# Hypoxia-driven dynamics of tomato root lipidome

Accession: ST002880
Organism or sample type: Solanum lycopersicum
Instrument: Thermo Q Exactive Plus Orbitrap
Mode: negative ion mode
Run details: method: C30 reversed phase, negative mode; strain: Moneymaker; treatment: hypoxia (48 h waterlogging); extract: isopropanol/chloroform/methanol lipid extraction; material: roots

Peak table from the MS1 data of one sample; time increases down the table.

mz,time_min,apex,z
182.8560,30.35,7.1e4,-
222.0438,30.35,5.7e4,-
565.5565,30.35,5.2e4,-
233.1655,30.38,7.0e4,-
265.1480,30.38,6.1e4,-
177.8443,30.38,5.1e4,-
196.8107,30.41,1.1e5,-
495.4784,30.41,7.0e4,1
112.9976,30.43,7.5e4,-
369.2428,30.43,7.4e4,-
103.0386,30.46,2.4e5,-
112.9968,30.54,5.5e4,-
162.8380,30.57,2.0e5,-
193.8149,30.60,3.1e5,-
183.8337,30.60,2.0e5,-
160.8409,30.60,1.9e5,-
167.0704,30.60,5.0e4,-
397.1630,30.62,6.9e4,-
208.0610,30.62,5.1e4,-
124.9901,30.65,1.3e5,-
359.1898,30.68,2.7e5,-
127.0024,30.70,6.6e4,-
203.7985,30.73,6.4e4,-
138.0184,30.79,4.3e5,-
112.9976,30.79,8.6e4,-
311.1688,30.79,7.0e4,-
417.2299,30.79,5.4e4,-
271.8319,30.79,5.0e4,-
313.2387,30.84,1.5e5,-
257.8567,30.84,8.0e4,-
339.2540,30.89,5.1e4,-
220.8138,30.95,3.2e5,-
164.8351,30.95,6.4e4,-
112.9801,30.97,2.2e5,-
145.0495,31.00,4.3e5,-
218.8168,31.00,2.8e5,-
160.8409,31.00,1.9e5,-
297.8692,31.00,6.5e4,-
219.0142,31.03,7.3e4,-
325.1845,31.03,7.0e4,-
277.8212,31.08,2.1e5,-
113.0239,31.11,1.8e5,-
361.1869,31.11,1.0e5,-
319.8172,31.11,5.5e4,-
112.9461,31.14,1.9e5,-
112.9895,31.14,9.1e4,-
241.7577,31.14,5.9e4,-
211.0971,31.16,6.3e4,-
121.0282,31.19,3.7e5,-
360.1933,31.19,7.2e4,-
152.9948,31.19,5.9e4,-
300.9195,31.22,7.5e4,-
299.8662,31.22,6.6e4,-
259.8537,31.22,5.7e4,-
367.9066,31.27,1.9e5,-
138.0185,31.30,4.6e5,-
112.9449,31.30,2.2e5,-
112.9808,31.32,2.1e5,-
222.8108,31.35,1.2e5,-
158.8920,31.38,7.3e4,-
112.9976,31.46,8.9e4,-
215.1284,31.49,6.0e4,-
113.0238,31.51,1.7e5,-
158.8920,31.51,7.1e4,-
112.9975,31.54,8.6e4,-
255.8761,31.57,8.0e4,-
112.9804,31.65,2.2e5,-
232.9864,31.68,2.6e5,-
162.0186,31.68,1.4e5,-
339.1999,31.68,5.3e4,-
112.9975,31.81,7.3e4,-
408.1722,31.81,7.0e4,-
112.9458,31.92,2.2e5,-
158.8921,31.92,8.9e4,-
165.0547,31.92,5.3e4,-
113.0229,31.97,3.0e5,-
127.0388,32.00,1.3e5,-
242.0821,32.08,9.6e4,-
112.9803,32.11,2.4e5,-
112.9976,32.16,7.4e4,-
113.0241,32.19,1.3e5,-
158.8921,32.19,8.4e4,-
112.9449,32.24,2.3e5,-
239.0671,32.24,1.2e5,-
112.9976,32.24,8.6e4,-
112.9907,32.24,5.7e4,-
165.0183,32.30,1.0e5,-
116.9195,32.35,3.0e5,-
369.2428,32.35,5.6e4,-
113.0235,32.38,2.5e5,-
112.9975,32.46,8.8e4,-
158.8921,32.46,7.6e4,-
147.0652,32.49,5.7e4,-
112.9804,32.51,2.3e5,-
113.0228,32.57,2.8e5,-
112.9804,32.62,2.6e5,-
207.8362,32.62,2.0e5,-
221.0815,32.62,6.2e4,-
112.9976,32.65,8.1e4,-
327.2542,32.65,6.1e4,-
179.0552,32.65,5.6e4,-
521.4363,32.78,5.1e4,-
112.9809,32.84,2.5e5,-
117.9350,32.87,2.7e5,-
112.9804,33.03,2.6e5,-
205.8391,33.03,2.1e5,-
139.0218,33.03,5.0e4,-
112.9454,33.08,2.4e5,-
323.0473,33.08,6.1e4,-
113.0240,33.11,1.9e5,-
190.9998,33.11,6.2e4,-
112.9806,33.16,2.6e5,-
116.9195,33.19,2.8e5,-
459.2908,33.22,6.7e4,-
180.0658,33.22,5.7e4,-
113.0238,33.24,2.4e5,-
112.9461,33.24,2.1e5,-
144.0655,33.24,1.7e5,-
112.9975,33.30,8.5e4,-
499.4355,33.33,7.5e4,-
176.9124,33.35,6.9e4,-
225.1129,33.35,5.0e4,-
353.2123,33.41,2.6e5,-
112.9803,33.41,2.3e5,-
368.9616,33.43,9.3e4,-
112.9449,33.46,2.5e5,-
137.0344,33.46,7.3e4,-
138.0185,33.49,4.6e5,-
407.1688,33.49,2.5e5,-
137.0232,33.49,2.2e5,-
112.9802,33.51,2.4e5,-
209.8333,33.51,7.9e4,-
159.1016,33.51,7.3e4,-
113.0228,33.54,3.3e5,-
208.1419,33.54,6.3e4,-
153.0546,33.54,5.6e4,-
195.0656,33.54,5.3e4,-
138.0185,33.57,4.4e5,-
112.9460,33.60,2.4e5,-
194.0816,33.62,3.9e5,-
341.2400,33.62,1.6e5,-
294.1794,33.65,8.9e4,-
112.9976,33.68,8.2e4,-
212.8451,33.68,7.8e4,-
225.8970,33.70,5.0e4,-
427.2852,33.73,5.7e4,-
207.1385,33.76,3.1e5,-
152.0342,33.76,1.6e5,-
555.4981,33.76,8.8e4,-
223.0456,33.76,8.6e4,-
163.1116,33.76,7.0e4,-
384.2627,33.78,2.8e5,-
113.0241,33.78,1.9e5,-
229.1442,33.78,5.0e4,-
158.8919,33.81,9.3e4,-
165.9781,33.81,5.8e4,-
112.9976,33.84,7.8e4,-
309.2073,33.84,7.4e4,-
112.9459,33.92,2.6e5,-
145.0859,33.95,2.0e5,-
527.4666,33.97,8.8e4,-
166.0500,33.97,6.3e4,-
187.1332,33.97,5.4e4,-
112.9976,34.00,1.1e5,-
112.9721,34.00,4.9e4,-
483.1956,34.03,9.4e4,-
112.9803,34.08,2.6e5,-
271.2280,34.08,1.3e5,-
139.0026,34.08,1.1e5,-
112.9447,34.11,2.7e5,-
583.5297,34.11,6.4e4,-
112.9805,34.14,2.6e5,-
129.0181,34.16,2.2e5,-
113.0241,34.16,1.9e5,-
187.0604,34.24,6.3e4,-
112.9919,34.27,5.8e4,-
151.0390,34.30,6.6e4,-
158.8920,34.35,7.9e4,-
113.0229,34.49,3.6e5,-
193.0346,34.49,5.4e4,-
386.2085,34.51,6.1e4,-
158.8921,34.54,9.7e4,-
112.9976,34.62,8.7e4,-
215.0093,34.62,6.6e4,-
113.0237,34.65,3.3e5,-
163.0027,34.65,6.0e4,-
112.9459,34.73,2.6e5,-
158.8921,34.79,9.7e4,-
112.9803,34.81,2.8e5,-
112.9809,34.84,2.8e5,-
138.0185,34.95,4.4e5,-
195.0849,34.95,5.3e4,-
115.0022,35.00,5.9e4,-
113.0241,35.03,1.8e5,-
658.3359,35.08,5.6e4,-
112.9458,35.11,2.8e5,-
183.0655,35.14,7.5e4,-
112.9803,35.22,2.8e5,-
413.8965,35.27,8.7e4,-
159.0652,35.30,1.9e5,-
